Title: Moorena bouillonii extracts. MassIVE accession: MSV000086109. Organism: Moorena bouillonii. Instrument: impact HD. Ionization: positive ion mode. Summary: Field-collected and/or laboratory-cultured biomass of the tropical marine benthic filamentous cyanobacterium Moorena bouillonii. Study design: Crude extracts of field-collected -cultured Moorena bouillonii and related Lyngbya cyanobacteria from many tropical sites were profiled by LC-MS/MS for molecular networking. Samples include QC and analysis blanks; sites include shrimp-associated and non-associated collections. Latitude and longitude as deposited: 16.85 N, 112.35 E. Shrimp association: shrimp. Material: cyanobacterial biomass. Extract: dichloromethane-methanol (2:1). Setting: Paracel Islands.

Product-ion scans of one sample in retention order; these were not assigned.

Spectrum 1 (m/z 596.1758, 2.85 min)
88.045 5
100.082 4
102.063 100
103.066 5
120.076 30
142.099 3
210.132 32
211.135 4
224.148 23
326.185 5
400.256 6
432.282 58
433.284 15
434.280 16
468.260 6
470.256 5
560.197 34
561.201 11
562.195 9
592.411 3
593.413 9
596.176 13

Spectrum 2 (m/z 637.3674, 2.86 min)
210.132 27
224.149 12
246.133 3
253.055 3
264.144 3
365.150 19
366.154 3
377.234 3
391.248 3
397.176 18
398.179 4
476.305 4
492.253 10
493.257 3
524.280 4
605.340 25
606.344 8
616.358 3
634.370 10
635.373 5
635.434 23
637.368 100

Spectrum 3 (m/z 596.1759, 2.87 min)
88.044 11
100.083 5
102.063 100
103.064 6
120.075 28
210.132 38
211.134 4
224.148 19
225.152 4
313.183 4
326.189 5
400.256 7
432.283 52
433.285 17
434.281 16
468.260 10
470.257 6
560.198 30
561.204 7
562.197 11
593.416 7
596.177 12

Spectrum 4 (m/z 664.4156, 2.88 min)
210.132 7
220.116 3
234.131 4
250.126 5
260.113 13
268.139 4
278.124 6
310.152 8
377.236 3
392.197 9
395.245 4
410.209 3
424.225 19
425.229 4
487.274 7
505.283 5
537.312 11
538.316 3
614.374 3
632.390 8
633.390 4
664.415 100

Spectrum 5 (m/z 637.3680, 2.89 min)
210.131 41
224.148 12
246.132 3
251.074 3
264.144 3
265.091 2
269.086 2
283.102 2
352.165 3
355.252 2
365.150 17
366.150 3
397.177 22
398.180 4
492.253 8
493.257 3
524.280 4
605.341 26
606.344 8
634.380 6
635.435 35
637.367 100

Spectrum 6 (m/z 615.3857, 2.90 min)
100.083 2
152.048 2
196.113 1
196.151 2
210.095 1
210.131 11
211.134 2
224.148 100
225.152 16
226.154 1
243.110 1
312.169 1
337.203 1
355.250 1

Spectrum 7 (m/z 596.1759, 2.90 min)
88.045 8
100.083 4
102.063 100
103.066 7
120.075 32
142.100 4
199.078 8
210.132 54
211.136 4
224.147 33
326.185 8
400.254 5
432.282 62
433.285 16
434.279 18
468.262 8
470.257 5
560.199 35
561.198 8
562.199 9
593.413 14
596.178 13

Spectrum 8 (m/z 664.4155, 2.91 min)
210.132 8
220.117 4
234.130 4
250.128 5
260.112 12
268.139 4
278.124 6
310.152 9
377.235 3
392.197 8
395.246 4
410.209 3
424.225 17
425.229 3
487.275 5
505.286 4
537.314 10
538.316 3
614.377 3
632.387 9
633.393 3
664.415 100

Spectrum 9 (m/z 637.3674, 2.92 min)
210.131 26
224.149 10
240.144 2
246.132 3
251.075 3
264.144 2
269.086 2
283.104 3
352.165 2
365.150 14
366.152 2
377.233 2
397.177 21
398.181 5
492.253 7
493.256 3
524.281 6
605.341 24
606.343 9
634.404 7
635.431 14
637.367 100

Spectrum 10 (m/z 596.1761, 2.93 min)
84.997 4
88.046 4
100.083 8
102.062 55
120.075 11
142.099 7
171.079 6
210.132 100
211.135 14
224.149 53
225.150 4
326.185 10
432.283 29
434.278 6
468.256 4
560.197 15
561.200 7
562.195 5
592.412 4
592.820 6
593.415 12
596.178 4

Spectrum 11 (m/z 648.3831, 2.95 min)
100.083 7
182.135 6
210.132 41
211.040 5
211.135 8
224.149 5
225.058 15
232.116 6
294.118 7
338.148 26
355.250 5
369.268 6
408.194 22
409.198 4
465.253 8
521.281 9
532.370 8
578.372 6
602.377 24
603.379 9
607.355 9
648.384 100

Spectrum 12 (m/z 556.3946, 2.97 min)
86.065 44
87.068 3
100.083 10
125.070 2
131.022 1
184.112 3
200.146 99
201.149 11
202.154 1
228.143 100
229.147 13
230.148 1

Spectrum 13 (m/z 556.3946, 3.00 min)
86.065 42
87.069 3
100.083 20
101.087 1
125.070 3
131.023 2
164.085 1
184.114 2
200.146 95
201.150 15
202.151 1
228.143 100
229.146 15
230.151 1

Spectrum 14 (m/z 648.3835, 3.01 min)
210.131 31
211.039 5
211.134 6
225.057 14
228.142 6
232.114 6
250.127 7
253.055 6
268.138 5
294.120 10
338.149 19
355.252 7
408.195 20
409.196 6
465.254 9
521.281 10
532.368 10
578.375 13
602.378 22
603.381 6
607.357 9
648.385 100

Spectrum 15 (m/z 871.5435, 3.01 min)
142.098 1
197.060 1
210.132 2
211.133 1
224.147 4
225.151 1
248.111 2
292.141 4
362.186 4
376.163 1
377.242 1
489.287 3
517.287 1
578.383 3
602.377 5
603.385 2
617.342 1
632.373 1
758.446 1
869.450 1
869.531 1
871.545 100

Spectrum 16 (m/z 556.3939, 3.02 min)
86.065 36
87.068 2
100.083 27
101.086 1
125.071 3
131.024 3
164.086 2
184.113 2
200.146 96
201.150 12
214.164 2
224.113 2
228.144 100
229.147 13
230.151 2
242.159 1

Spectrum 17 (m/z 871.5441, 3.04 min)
156.079 1
210.132 3
211.132 1
224.148 5
225.108 1
225.156 1
248.111 4
292.140 3
312.166 1
362.189 2
363.188 1
489.291 5
490.252 1
532.368 1
578.377 6
602.376 6
603.376 2
838.258 1
868.534 2
869.439 2
869.551 1
871.544 100

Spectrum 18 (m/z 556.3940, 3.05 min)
86.065 44
87.068 2
100.083 38
101.086 3
105.042 2
125.070 3
131.024 9
151.052 4
161.037 1
164.085 8
184.112 3
193.067 6
200.146 100
201.149 16
214.163 2
224.111 7
225.116 2
228.143 100
229.146 11
230.149 2
231.087 2
242.160 3

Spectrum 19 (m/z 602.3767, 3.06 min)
197.060 2
210.131 6
211.136 2
224.148 10
225.152 2
246.132 2
248.110 14
249.116 3
250.126 3
262.129 1
264.143 1
324.168 2
362.185 39
363.190 7
364.199 7
365.150 4
377.235 2
489.291 13
490.292 4
491.304 2
492.252 2
602.376 100

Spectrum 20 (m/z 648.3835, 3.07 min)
156.117 13
178.099 11
182.134 23
206.135 20
210.132 55
232.115 15
250.128 34
253.054 100
254.058 10
266.087 16
276.108 15
355.250 14
366.145 44
377.234 15
390.182 29
405.266 18
411.193 14
490.321 31
493.250 12
630.373 26
631.375 10
648.384 91

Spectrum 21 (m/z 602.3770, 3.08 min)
100.083 1
166.100 1
197.059 1
210.132 3
211.134 2
224.149 7
225.151 1
246.134 2
248.112 17
249.115 2
250.127 2
320.137 1
324.171 1
362.186 39
363.189 9
364.199 3
365.149 2
377.234 2
489.291 12
490.294 4
491.303 2
602.377 100

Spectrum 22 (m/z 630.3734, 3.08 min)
86.065 4
96.015 6
156.117 5
182.134 9
210.095 10
210.131 100
211.099 6
211.135 38
212.136 4
224.148 9
238.127 4
253.054 7
323.187 12
324.190 10
355.252 6
356.254 6
366.144 10
390.181 4
477.290 4
493.249 9
593.397 6
630.372 55

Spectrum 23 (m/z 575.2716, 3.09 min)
141.028 2
152.048 1
155.045 1
168.078 2
196.077 1
210.131 1
224.149 30
250.127 3
268.138 2
322.192 1
324.147 3
355.154 13
356.158 3
371.148 1
395.246 2
427.216 10
428.220 3
432.317 1
532.372 7
533.374 2
537.351 2
575.272 100

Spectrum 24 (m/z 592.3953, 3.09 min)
86.065 8
96.015 21
105.041 3
114.027 7
156.116 3
182.098 12
182.134 27
183.137 4
210.095 37
210.131 100
211.098 5
211.136 9
224.147 13
238.129 14
323.186 28
324.187 4
355.251 18
589.313 11
589.368 4
590.313 5
590.378 4
592.392 10

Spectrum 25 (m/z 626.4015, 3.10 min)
86.065 3
96.015 8
100.083 2
114.028 3
156.116 7
168.081 2
182.098 4
182.134 10
210.095 15
210.131 100
211.098 2
211.135 14
224.148 4
238.129 7
323.187 22
324.189 5
355.251 8
450.292 4
592.395 7
593.398 2
623.032 17
624.034 4

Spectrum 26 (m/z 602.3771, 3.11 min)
100.082 1
166.102 1
197.060 1
210.131 1
224.148 4
225.152 1
246.132 2
248.111 19
249.114 3
264.144 1
320.136 1
324.169 1
362.186 44
363.190 9
364.195 1
377.234 2
447.243 1
489.290 13
490.295 4
491.298 1
502.321 1
602.377 100

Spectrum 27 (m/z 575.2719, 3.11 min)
98.031 1
142.099 1
152.048 3
168.079 1
180.118 1
181.093 1
210.133 2
224.148 66
226.127 1
246.096 1
322.192 2
324.147 2
355.154 12
356.155 3
371.152 1
427.215 11
428.220 3
467.306 1
532.370 1
575.272 100

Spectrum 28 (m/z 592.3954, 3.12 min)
86.065 12
96.015 38
100.083 5
114.027 13
156.116 5
182.098 10
182.135 34
183.138 4
210.095 46
210.132 100
211.136 15
224.147 19
238.129 27
323.186 50
324.190 10
355.251 29
356.254 4
589.313 12
589.365 5
590.319 7
590.383 4
592.396 11

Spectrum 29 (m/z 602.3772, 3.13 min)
166.101 1
196.151 1
197.060 1
208.116 1
210.131 1
224.148 4
226.127 1
246.133 2
248.111 20
249.115 3
264.144 1
320.137 1
324.168 1
362.186 44
363.189 10
364.192 1
377.234 2
447.242 1
489.290 13
490.293 4
502.321 1
602.377 100

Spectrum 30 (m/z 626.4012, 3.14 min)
86.065 3
96.015 6
100.083 2
114.028 2
156.116 6
168.080 2
182.098 4
182.134 9
210.095 14
210.132 100
211.099 2
211.135 13
224.148 3
238.128 7
323.187 24
324.190 5
355.251 7
450.291 3
592.394 7
593.398 2
623.032 12
624.034 3

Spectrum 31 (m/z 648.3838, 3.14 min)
156.116 10
182.134 18
206.134 22
210.131 55
232.116 21
250.127 34
253.054 100
254.058 11
266.087 18
276.108 12
355.252 14
366.144 44
377.233 15
390.182 31
405.265 17
411.193 15
490.321 33
491.324 9
493.248 12
630.372 25
631.378 11
648.383 72

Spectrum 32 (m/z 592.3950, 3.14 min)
86.065 16
96.014 35
97.018 5
114.027 13
156.115 5
182.099 14
182.135 40
183.138 5
210.095 44
210.132 100
211.097 8
211.134 11
224.148 13
238.128 22
323.186 42
324.188 10
355.251 26
356.253 5
589.309 9
589.364 5
590.317 5
592.396 11

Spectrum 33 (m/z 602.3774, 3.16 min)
166.102 1
197.060 1
208.116 1
224.148 4
225.151 1
226.128 1
246.133 2
248.111 20
249.115 3
264.144 1
277.176 1
320.137 1
324.168 1
362.186 46
363.189 10
364.192 1
377.234 2
447.242 1
489.290 13
490.293 3
502.322 1
602.377 100

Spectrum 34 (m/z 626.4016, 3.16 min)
86.065 3
96.015 7
100.083 2
114.028 2
156.116 7
168.081 2
182.098 4
182.134 10
210.095 14
210.132 100
211.099 2
211.135 12
224.148 4
238.128 6
323.187 23
324.189 4
355.251 7
450.292 3
592.395 6
593.398 2
623.032 12
624.033 3

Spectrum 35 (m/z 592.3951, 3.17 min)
86.065 20
96.015 42
100.082 6
114.028 17
156.116 5
182.097 18
182.134 54
183.139 5
210.095 59
210.131 100
211.099 6
211.134 15
224.149 18
238.128 32
323.186 53
324.192 9
355.251 35
356.253 11
589.312 11
589.365 6
590.315 7
592.392 12

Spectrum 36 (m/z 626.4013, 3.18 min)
86.065 3
96.015 7
100.083 2
114.028 2
156.116 6
168.080 2
182.098 3
182.134 10
210.095 12
210.132 100
211.135 13
224.148 4
238.129 7
323.186 21
324.190 5
355.250 6
450.292 3
541.008 2
592.395 6
593.398 2
623.032 15
624.034 4

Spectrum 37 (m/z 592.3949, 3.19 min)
86.065 18
96.015 42
100.084 6
114.028 11
168.082 4
182.097 12
182.134 37
183.136 4
210.095 38
210.131 100
211.098 6
211.135 12
224.148 20
238.129 18
323.186 49
324.188 8
355.251 18
450.293 4
476.277 5
589.313 7
589.360 6
592.394 11

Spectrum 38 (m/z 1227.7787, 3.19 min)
210.132 2
253.054 1
366.145 3
493.248 1
602.377 100
603.380 32
604.383 6
630.373 3
631.379 1
648.384 39
649.388 14
650.394 5
651.385 6
652.389 2

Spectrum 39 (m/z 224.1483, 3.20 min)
83.017 8
97.033 1
98.066 2
124.050 28
125.053 1
126.030 1
138.066 4
144.938 1
152.048 100
153.052 8
154.054 2
166.064 6
168.076 2
178.133 1
181.091 3
182.099 9
183.100 1
208.995 1
224.147 14

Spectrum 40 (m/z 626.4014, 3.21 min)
86.065 2
96.015 5
100.083 4
114.028 2
156.116 5
168.080 2
182.098 2
182.134 10
196.078 3
210.096 8
210.131 100
211.135 14
224.148 7
238.128 4
323.186 19
324.189 3
355.251 5
450.291 2
541.007 3
592.393 4
623.032 26
624.033 7

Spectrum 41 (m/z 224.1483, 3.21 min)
83.017 8
98.067 2
108.053 1
124.050 29
125.053 4
138.068 6
152.048 100
153.050 3
166.065 7
182.097 12
190.985 1
208.995 2
224.148 14

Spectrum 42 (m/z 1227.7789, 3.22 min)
210.131 3
366.144 3
493.249 1
550.377 1
602.377 100
603.381 33
604.383 7
630.373 4
631.377 2
648.383 48
649.386 18
650.393 6
651.385 5
652.386 1

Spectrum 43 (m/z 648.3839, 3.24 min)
182.134 14
210.132 74
220.151 16
232.115 20
239.038 72
250.127 31
252.069 13
253.054 19
276.108 12
366.145 40
376.165 22
377.233 17
379.168 20
411.193 21
419.282 21
490.322 15
492.253 12
493.250 14
619.358 18
630.373 33
631.377 15
648.384 100

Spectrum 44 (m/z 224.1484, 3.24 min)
83.017 5
124.050 37
152.048 100
153.047 6
166.064 4
181.088 5
182.097 16
224.148 14

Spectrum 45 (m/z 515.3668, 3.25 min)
86.065 1
100.083 100
101.086 7
143.083 1
214.127 2
214.163 87
215.166 13
216.169 1
242.160 60
243.163 8
244.164 1

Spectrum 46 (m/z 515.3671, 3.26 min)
100.083 100
101.087 8
143.084 2
214.129 1
214.163 89
215.167 12
216.169 1
242.160 63
243.163 10
244.167 1

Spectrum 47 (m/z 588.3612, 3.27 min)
96.015 2
100.082 2
166.102 2
182.134 4
196.080 2
210.132 5
248.111 12
249.115 2
250.125 3
310.151 4
362.187 25
363.190 5
364.192 2
365.198 2
433.227 2
475.275 82
476.276 23
477.280 3
502.286 6
558.015 2
586.043 1
588.361 100

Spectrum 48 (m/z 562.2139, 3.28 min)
86.065 11
98.031 43
102.063 74
116.043 9
120.075 32
132.077 13
180.118 10
200.148 8
208.115 12
212.111 39
226.127 16
297.206 71
323.222 19
325.205 22
398.321 23
407.285 100
408.289 11
434.297 19
435.281 70
436.296 10
453.291 43
562.213 19

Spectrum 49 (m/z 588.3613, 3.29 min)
96.015 2
100.084 3
164.046 2
166.101 2
182.133 3
210.132 5
224.147 2
248.111 14
249.115 3
250.127 3
310.152 4
323.189 2
362.186 24
363.190 4
365.198 3
433.226 2
475.274 78
476.278 23
477.280 3
502.288 5
503.288 2
588.361 100

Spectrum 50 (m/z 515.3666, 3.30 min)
100.083 100
101.086 7
143.082 2
214.163 85
215.166 10
216.170 1
242.160 63
243.163 8

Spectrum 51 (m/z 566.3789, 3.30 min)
86.065 18
98.031 37
102.063 15
132.077 10
180.118 11
200.146 7
208.116 16
212.112 39
226.127 17
297.206 89
298.208 12
323.223 20
325.202 29
343.214 10
399.321 7
407.284 100
408.286 23
435.280 93
436.284 31
453.291 42
454.296 9
566.379 35

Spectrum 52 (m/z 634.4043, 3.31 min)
197.060 2
210.132 4
211.134 3
224.149 7
246.132 2
248.112 17
249.115 2
253.091 6
280.140 3
324.168 2
362.186 22
363.189 4
380.197 5
394.213 15
395.217 4
489.290 9
490.292 3
493.285 2
521.318 6
602.378 11
603.380 4
634.404 100

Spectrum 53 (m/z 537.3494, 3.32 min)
83.054 1
100.083 5
143.083 5
154.062 23
155.046 46
156.049 3
168.078 4
173.057 2
178.064 6
196.076 9
214.163 8
242.161 6
264.144 33
265.148 5
281.171 4
282.156 32
283.158 4
395.245 13
396.251 2
423.276 11
424.277 3
537.349 100

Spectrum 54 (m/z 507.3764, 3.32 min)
93.040 6
95.056 5
100.083 23
107.057 17
109.073 9
113.032 100
114.036 7
144.078 51
145.080 5
146.094 54
147.096 5
191.160 12
201.146 9
219.157 31
268.214 14
346.264 5
364.277 60
365.279 15
380.272 5
395.320 81
396.323 22
507.376 11

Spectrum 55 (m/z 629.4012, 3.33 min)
86.065 1
96.014 1
100.083 3
156.116 1
168.080 1
182.134 4
196.078 2
200.146 2
210.132 100
211.135 14
212.137 1
224.148 7
228.144 3
248.111 5
253.091 1
323.187 3
362.186 6
380.198 1
394.213 4
489.290 3
521.317 2
602.377 4

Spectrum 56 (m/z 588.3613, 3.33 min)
89.029 3
133.062 4
165.069 2
166.101 2
177.092 2
210.133 3
226.128 2
247.192 4
248.111 13
250.126 3
291.221 6
310.151 5
362.186 25
363.187 5
365.198 2
433.225 2
475.274 77
476.277 21
477.281 5
502.287 6
558.015 2
588.361 100

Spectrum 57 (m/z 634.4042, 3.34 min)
210.132 1
224.148 7
246.132 2
248.111 18
249.115 2
253.090 6
280.140 3
324.169 2
362.186 21
363.189 4
377.234 2
380.198 5
394.213 15
395.217 3
489.290 9
490.294 3
493.286 2
521.318 6
522.323 2
602.377 11
603.380 4
634.404 100

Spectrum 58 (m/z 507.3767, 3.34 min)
93.040 5
95.056 7
100.083 22
107.057 20
109.073 10
113.032 100
114.037 6
144.078 51
145.080 8
146.094 64
147.096 6
191.161 12
201.146 8
219.158 25
220.160 5
268.214 13
346.264 5
364.276 51
365.279 15
395.320 76
396.324 23
507.372 10

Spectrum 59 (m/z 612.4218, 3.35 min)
100.083 1
142.099 1
152.048 2
210.131 4
224.148 100
225.152 15
226.128 2
226.154 1
322.191 1
340.202 1
355.252 1
380.161 1
463.273 1
467.306 2
580.394 2

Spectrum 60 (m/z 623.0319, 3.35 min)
210.131 8
269.924 4
289.933 5
329.949 4
331.945 9
351.952 7
353.947 4
393.964 16
413.971 10
415.966 11
455.983 16
457.980 4
475.989 18
477.986 32
540.004 82
541.008 10
558.015 25
559.018 3
623.031 100

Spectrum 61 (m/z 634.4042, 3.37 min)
197.060 2
224.148 7
246.132 2
248.111 16
249.115 2
253.091 5
280.139 3
324.168 2
362.186 20
363.189 4
377.233 1
380.197 5
394.214 15
395.217 3
489.290 9
490.293 3
493.286 2
521.316 6
522.321 2
602.377 11
603.381 4
634.404 100

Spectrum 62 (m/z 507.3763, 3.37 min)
93.040 4
95.056 8
100.083 25
107.058 22
109.073 9
113.032 100
114.036 7
121.075 4
144.078 55
145.080 8
146.094 63
147.096 6
191.161 14
201.146 10
219.157 29
268.214 14
318.269 5
346.266 5
364.276 60
365.280 14
395.319 84
396.324 26

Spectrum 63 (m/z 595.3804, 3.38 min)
100.083 1
112.012 2
142.099 2
152.048 3
196.114 1
210.132 25
211.136 3
224.148 100
225.151 14
226.092 2
226.154 2
595.381 89
